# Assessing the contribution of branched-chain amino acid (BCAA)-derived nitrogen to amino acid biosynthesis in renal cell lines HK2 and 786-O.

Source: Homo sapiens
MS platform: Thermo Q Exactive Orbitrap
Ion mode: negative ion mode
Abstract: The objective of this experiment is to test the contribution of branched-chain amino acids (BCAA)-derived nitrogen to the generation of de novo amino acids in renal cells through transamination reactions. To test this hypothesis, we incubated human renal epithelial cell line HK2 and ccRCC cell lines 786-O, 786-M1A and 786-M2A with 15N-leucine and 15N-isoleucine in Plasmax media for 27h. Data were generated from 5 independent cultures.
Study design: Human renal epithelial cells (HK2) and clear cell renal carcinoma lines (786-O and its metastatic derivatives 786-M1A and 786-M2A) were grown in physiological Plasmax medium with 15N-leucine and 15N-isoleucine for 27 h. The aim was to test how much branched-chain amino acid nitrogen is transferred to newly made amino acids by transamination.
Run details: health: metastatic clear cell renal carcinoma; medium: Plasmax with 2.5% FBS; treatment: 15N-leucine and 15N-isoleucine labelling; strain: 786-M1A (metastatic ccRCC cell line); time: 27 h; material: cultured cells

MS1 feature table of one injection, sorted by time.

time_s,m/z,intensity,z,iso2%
158,103.040,6.2e5,-,-
158,203.049,6.2e5,-,-
158,267.064,5.6e5,-,-
158,85.029,5.1e5,-,-
158,448.363,5.0e5,1,-
158,125.900,4.3e5,-,-
158,146.027,4.0e5,-,-
158,214.832,3.6e5,-,-
158,223.074,3.2e5,-,-
158,134.047,2.9e5,-,-
158,117.055,2.7e5,-,-
158,126.060,2.6e5,-,-
158,181.069,2.3e5,-,-
158,388.146,2.3e5,-,-
158,177.092,1.7e5,-,-
158,460.326,1.2e5,-,-
158,152.986,1.0e5,-,-
158,165.071,8.1e4,-,-
158,272.014,7.5e4,-,-
158,145.050,7.5e4,-,-
158,108.021,6.0e4,-,-
158,109.029,5.1e4,-,-
158,91.996,5.0e4,-,-
159,153.071,7.4e5,-,-
159,133.991,7.2e5,-,-
159,103.999,5.4e5,-,-
159,240.103,3.6e5,-,-
159,194.048,3.4e5,-,-
159,171.065,3.1e5,-,-
159,136.070,2.7e5,-,-
159,82.070,1.8e5,-,-
159,246.077,1.7e5,-,-
159,170.082,1.7e5,-,-
159,178.051,1.3e5,-,-
159,166.050,9.7e4,-,-
159,145.086,5.5e4,-,-
160,245.056,4.1e5,-,-
160,137.035,2.1e5,-,-
160,454.316,1.2e5,-,-
160,132.867,1.2e5,-,-
160,280.980,1.0e5,-,-
161,87.008,8.0e5,-,-
161,435.024,2.2e5,-,-
161,311.028,2.1e5,-,-
161,199.133,6.3e4,-,-
164,105.936,6.2e5,-,-
164,416.992,9.3e4,-,-
164,94.993,7.6e4,-,-
164,198.864,7.5e4,-,-
164,134.864,6.7e4,-,-
164,279.069,5.7e4,-,-
165,80.916,1.6e5,-,-
165,76.012,1.2e5,-,-
165,207.829,8.2e4,-,-
166,424.174,7.0e4,-,-
166,311.168,5.9e4,-,-
169,219.185,8.6e4,-,-
169,218.138,7.2e4,-,-
170,76.970,2.0e5,-,-
170,218.114,1.9e5,-,-
170,218.111,1.7e5,-,-
170,132.012,1.1e5,-,-
170,195.032,8.4e4,-,-
170,218.071,7.2e4,-,-
172,219.100,1.1e5,-,-
172,368.030,1.1e5,-,-
172,459.195,7.4e4,-,-
172,452.013,7.0e4,-,-
172,321.080,6.6e4,-,-
173,240.084,5.1e5,1,-
173,426.285,3.1e5,1,-
173,298.028,2.3e5,1,100
173,189.033,2.1e5,-,-
173,88.040,1.9e5,-,-
173,346.048,1.1e5,-,-
173,318.028,1.0e5,-,-
173,244.099,5.1e4,-,-
174,105.936,5.9e5,-,-
174,392.068,5.4e5,1,9
174,322.076,2.5e5,-,-
174,303.080,2.5e5,1,-
174,146.082,2.0e5,-,-
174,262.066,1.7e5,-,-
174,470.045,8.3e4,-,-
175,180.033,7.7e4,-,-
175,134.864,5.9e4,-,-
177,138.019,6.4e5,-,-
177,105.936,5.9e5,-,-
177,110.975,1.9e5,-,-
177,141.923,1.5e5,-,-
177,155.946,6.7e4,-,-
178,130.050,3.6e5,-,-
179,284.267,6.8e4,-,-
179,219.206,5.5e4,-,-
181,164.035,1.5e5,-,-
181,282.251,5.0e4,-,-
182,125.900,2.3e5,-,-
182,90.971,2.2e5,-,-
182,144.030,6.3e4,-,-
183,152.035,2.2e5,-,-
184,243.080,1.8e5,1,-
184,116.035,1.8e5,-,-
186,197.031,6.2e5,1,-
186,166.017,4.5e5,1,-
186,174.954,2.1e5,-,-
186,272.882,1.9e5,-,-
186,190.071,1.0e5,-,-
186,148.007,8.3e4,-,-
186,332.858,6.0e4,-,-
187,76.970,2.3e5,-,-
187,90.027,2.1e5,-,-
187,188.939,1.6e5,-,-
188,232.924,6.4e5,-,-
188,228.931,4.2e5,-,-
188,134.047,2.1e5,-,-
188,125.900,2.1e5,-,-
188,216.087,1.7e5,-,-
188,233.923,9.2e4,-,-
188,256.919,6.2e4,-,-
188,292.890,5.1e4,-,-
190,123.902,6.9e5,-,-
190,105.936,6.0e5,-,-
190,154.947,5.8e5,-,-
190,103.999,4.6e5,-,-
190,173.957,3.3e5,1,-
190,162.959,3.0e5,-,-
190,82.954,3.0e5,-,-
190,334.895,2.4e5,-,-
190,78.919,1.3e5,-,-
190,167.931,1.2e5,-,-
190,206.949,1.1e5,-,-
190,310.901,1.1e5,-,-
190,84.951,1.0e5,-,-
190,219.184,9.1e4,-,-
190,156.943,8.1e4,-,-
190,272.921,5.7e4,-,-
190,160.849,5.2e4,-,-
191,294.903,2.1e5,-,-
191,254.881,1.3e5,-,-
191,234.921,5.7e4,-,-
192,121.029,6.6e5,-,-
192,196.028,8.5e4,-,-
192,343.071,6.1e4,-,-
194,160.061,8.1e5,1,-
194,170.996,4.1e5,-,-
194,102.056,1.9e5,-,-
195,125.900,2.1e5,-,-
195,181.050,1.4e5,-,-
195,312.913,9.1e4,-,-
195,310.877,5.1e4,-,-
196,138.019,6.6e5,-,-
196,112.051,2.3e5,-,-
198,268.923,7.9e4,-,-
198,89.033,7.8e4,-,-
199,103.999,4.3e5,-,-
199,94.030,7.3e4,-,-
199,288.985,5.9e4,-,-
199,330.860,5.1e4,-,-
200,187.041,7.6e5,1,-
200,186.045,1.7e5,-,-
200,400.867,1.5e5,-,-
200,219.184,7.9e4,-,-
200,202.071,6.7e4,-,-
201,98.024,2.1e5,-,-
201,156.963,1.1e5,-,-
201,94.993,7.0e4,-,-
201,116.959,6.5e4,-,-
201,312.010,5.9e4,-,-
201,440.859,5.1e4,-,-
204,129.019,7.5e4,-,-
205,95.980,3.0e5,-,-
205,244.905,5.5e4,-,-
206,377.982,5.2e4,-,-
209,76.970,1.9e5,-,-
210,125.900,2.2e5,-,-
210,85.029,2.1e5,-,-
212,101.981,9.6e4,-,-
213,141.923,1.4e5,-,-
214,135.066,9.3e4,-,-
214,140.978,9.1e4,-,-
214,236.952,6.1e4,-,-
214,148.970,5.1e4,-,-
215,314.929,5.3e4,-,-
217,129.092,4.8e5,-,-
217,313.930,3.2e5,-,-
217,140.010,1.0e5,-,-
218,235.953,5.4e5,-,-
218,125.900,2.2e5,-,-
218,306.057,1.2e5,-,-
218,201.012,8.8e4,-,-
218,310.028,7.9e4,-,-
219,121.029,6.5e5,-,-
219,249.048,5.3e5,1,-
219,129.032,3.1e5,-,-
219,351.132,2.4e5,1,-
219,375.999,9.1e4,-,-
219,180.066,5.8e4,-,-
221,115.003,2.6e5,-,-
221,147.045,1.4e5,-,-
221,415.992,6.4e4,-,-
221,481.963,5.8e4,-,-
222,135.066,4.0e5,1,-
222,91.040,1.3e5,-,-
223,338.036,2.4e5,-,-
224,129.038,3.4e5,-,-
224,204.063,1.7e5,1,-
224,315.095,9.5e4,-,-
224,215.837,5.4e4,-,-
226,248.053,1.2e5,-,-
226,290.000,5.4e4,-,-
227,138.019,6.5e5,-,-
227,126.905,1.3e5,-,-
227,219.163,8.8e4,-,-
230,150.017,2.2e5,-,-
230,78.919,1.1e5,-,-
230,190.009,7.2e4,-,-
231,129.032,7.1e5,1,-
232,155.009,4.8e5,-,-
232,213.012,2.4e5,-,-
232,112.017,1.2e5,-,-
232,279.059,5.9e4,-,-
232,255.981,5.9e4,-,-
233,121.029,6.8e5,-,-
233,156.006,1.4e5,-,-
233,217.082,7.7e4,-,-
233,295.973,5.3e4,-,-
233,277.144,5.1e4,-,-
235,131.084,6.0e5,-,-
235,220.766,1.0e5,-,-
235,379.977,5.2e4,-,-
236,111.020,4.7e5,-,-
236,176.817,2.2e5,-,-
236,224.762,1.9e5,-,-
237,105.936,6.0e5,-,-
237,116.928,5.3e5,-,-
237,129.092,4.8e5,-,-
237,302.000,2.7e5,-,-
237,180.812,1.5e5,-,-
237,177.033,8.9e4,-,-
239,85.029,2.0e5,-,-
239,140.986,7.1e4,-,-
240,222.764,2.1e5,-,-
241,178.815,3.1e5,-,-
241,235.081,2.0e5,1,-
243,76.970,2.2e5,-,-
243,131.090,9.6e4,-,-
243,103.015,6.2e4,-,-
244,208.028,2.3e5,-,-
244,126.019,5.0e4,-,-
245,144.030,7.2e4,-,-
245,187.072,6.9e4,-,-
245,94.993,6.6e4,-,-
248,89.024,4.8e5,-,-
248,134.865,7.4e4,-,-
248,397.987,5.2e4,-,-
249,152.071,5.2e4,-,-
250,216.061,8.1e4,-,-
252,231.023,2.4e5,-,-
252,215.066,1.1e5,-,-
252,99.008,5.2e4,-,-
253,123.902,7.5e5,-,-
253,129.092,4.6e5,1,7
253,305.049,3.1e5,-,-
253,320.010,2.1e5,1,-
253,284.160,2.0e5,-,-
253,171.076,1.8e5,-,-
253,285.157,1.6e5,1,-
253,166.051,8.3e4,-,-
253,223.797,5.6e4,-,-
254,104.035,7.6e4,-,-
255,125.900,2.4e5,-,-
255,124.991,2.1e5,-,-
255,192.033,8.5e4,-,-
257,98.024,2.8e5,-,-
257,94.977,5.0e4,-,-
258,168.027,7.3e4,-,-
259,132.867,1.1e5,-,-
259,156.943,7.8e4,-,-
259,189.040,7.6e4,-,-
260,160.061,9.5e4,-,-
262,125.900,2.2e5,-,-
263,129.092,4.8e5,-,-
264,138.019,6.8e5,-,-
266,80.917,1.6e5,-,-
266,159.066,6.8e4,-,-
267,154.947,7.6e5,-,-
267,121.029,7.0e5,-,-
267,105.936,5.8e5,-,-
267,170.996,4.9e5,1,6
267,178.071,2.7e5,-,-
268,95.980,3.5e5,-,-
268,155.946,8.3e4,-,-
270,125.900,2.6e5,-,-
270,116.071,2.0e5,-,-
270,121.065,5.1e4,-,-
271,120.045,5.7e4,-,-
272,129.092,4.7e5,1,61
272,214.070,9.7e4,-,-
272,219.185,9.3e4,-,-
272,411.088,6.2e4,-,-
273,154.947,7.7e5,-,-
273,123.902,7.2e5,-,-
273,116.928,6.3e5,-,-
273,304.052,2.3e5,-,-
273,141.923,1.2e5,-,-
273,170.079,9.8e4,-,-
273,283.163,5.7e4,-,-
275,148.043,4.3e5,1,-
275,76.970,2.6e5,-,-
275,125.900,2.2e5,-,-
276,85.029,2.0e5,-,-
278,219.163,9.2e4,-,-
278,219.166,8.6e4,-,-
279,138.019,6.2e5,-,-
279,76.970,2.3e5,-,-
279,219.140,5.5e4,-,-
280,144.975,2.6e5,-,-
280,96.960,9.5e4,-,-
280,301.119,5.4e4,-,-
281,170.996,4.1e5,-,-
281,302.116,7.9e4,-,-
283,152.035,2.4e5,-,-
283,125.900,2.2e5,-,-
283,249.170,9.8e4,-,-
284,95.980,3.3e5,-,-
284,322.008,2.1e5,-,-
284,192.911,5.7e4,-,-
285,272.882,2.1e5,-,-
285,234.921,8.6e4,-,-
285,131.090,8.4e4,-,-
285,232.025,7.4e4,-,-
285,150.039,6.4e4,-,-
286,188.035,1.3e5,-,-
286,233.020,1.2e5,-,-
286,206.046,7.4e4,-,-
286,121.050,6.4e4,-,-
288,76.970,2.3e5,-,-
288,157.025,1.2e5,-,-
288,109.052,5.6e4,-,-
288,319.076,5.6e4,-,-
290,310.901,1.4e5,-,-
292,113.035,8.0e4,-,-
293,164.035,1.7e5,-,-
294,219.185,9.0e4,-,-
294,168.049,8.9e4,-,-
296,138.019,6.4e5,-,-
297,232.924,8.2e5,-,-
297,154.947,7.5e5,-,-
297,116.928,6.0e5,-,-
297,105.936,6.0e5,-,-
297,173.957,4.0e5,-,-
297,174.954,2.7e5,-,-
297,233.923,1.4e5,-,-
297,117.928,8.0e4,-,-
298,183.015,9.0e4,-,-
299,107.934,3.0e5,-,-
299,125.900,2.4e5,-,-
299,195.905,1.4e5,-,-
299,92.021,7.1e4,-,-
299,94.993,6.0e4,-,-
299,100.040,5.8e4,-,-
301,215.022,1.4e5,-,-
302,149.045,8.7e4,-,-
302,513.109,6.9e4,-,-
302,542.956,6.2e4,-,-
302,205.088,5.2e4,-,-
303,151.025,4.9e5,1,-
303,76.970,2.2e5,-,-
303,283.077,2.1e5,-,-
303,203.074,5.7e4,-,-
303,424.171,5.2e4,-,-
305,125.900,2.3e5,-,-
305,429.153,2.2e5,1,-
305,377.047,1.7e5,-,-
305,371.020,1.5e5,1,-
305,222.097,1.1e5,-,-
305,451.135,1.1e5,1,-
305,285.093,7.9e4,-,-
305,174.961,6.2e4,-,-
305,414.169,5.1e4,-,-
306,121.029,6.9e5,-,-
306,265.056,2.9e5,1,-
306,579.081,8.1e4,1,-
307,170.996,4.1e5,-,-
307,95.980,3.2e5,-,-
307,331.028,2.4e5,-,-
307,288.059,1.7e5,1,-
307,436.992,1.6e5,-,-
307,473.117,9.6e4,1,-
307,204.079,7.9e4,-,-
310,138.019,6.6e5,-,-
310,116.050,1.4e5,-,-
310,180.033,8.5e4,-,-
311,156.066,8.5e4,-,-
313,125.900,2.0e5,-,-
313,476.984,8.1e4,-,-
315,144.045,5.2e4,-,-
316,138.019,6.3e5,-,-
316,76.970,2.3e5,-,-
316,80.917,2.1e5,-,-
